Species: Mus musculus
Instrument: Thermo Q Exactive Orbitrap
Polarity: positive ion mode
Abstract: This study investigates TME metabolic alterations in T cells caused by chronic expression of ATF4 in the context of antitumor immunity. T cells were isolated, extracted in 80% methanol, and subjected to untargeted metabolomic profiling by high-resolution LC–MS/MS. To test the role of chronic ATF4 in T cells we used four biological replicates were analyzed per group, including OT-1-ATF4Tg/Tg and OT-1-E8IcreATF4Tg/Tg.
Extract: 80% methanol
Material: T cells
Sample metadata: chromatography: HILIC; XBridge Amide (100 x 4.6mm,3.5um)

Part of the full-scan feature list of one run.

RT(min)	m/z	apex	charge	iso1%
13.36	569.953	6.3e4	1	27
13.36	583.991	4.5e4	-	-
13.36	588.877	3.4e4	-	-
13.36	227.069	2.4e4	-	-
13.36	563.948	2.0e4	-	-
13.36	604.933	1.9e4	-	-
13.36	130.123	1.9e4	-	-
13.42	547.972	1.3e5	1	25
13.42	523.969	1.2e5	1	27
13.42	132.085	5.9e4	-	-
13.42	556.136	2.8e4	-	-
13.42	501.964	2.3e4	-	-
13.42	138.055	2.1e4	-	-
13.42	540.998	1.9e4	-	-
13.45	519.028	1.5e5	-	-
13.45	744.081	8.1e4	-	-
13.45	427.095	3.2e4	-	-
13.45	599.978	3.2e4	-	-
13.47	70.065	1.5e5	-	-
13.47	467.996	4.4e4	-	-
13.47	243.206	2.8e4	-	-
13.50	251.150	2.0e4	-	-
13.56	175.131	2.5e4	-	-
13.59	635.140	3.3e5	1	27
13.59	156.077	2.6e5	1	7
13.59	455.080	1.3e5	-	-
13.59	170.092	5.0e4	-	-
13.59	679.103	3.6e4	-	-
13.59	173.078	3.6e4	-	-
13.59	166.080	3.4e4	-	-
13.59	146.117	2.7e4	-	-
13.59	130.123	1.8e4	-	-
13.62	393.285	1.2e5	-	-
13.62	657.122	8.9e4	1	26
13.62	68.128	7.0e4	-	-
13.62	651.113	5.8e4	-	-
13.62	68.127	3.9e4	-	-
13.62	673.095	2.4e4	-	-
13.65	124.059	8.9e4	-	-
13.65	343.233	3.9e4	-	-
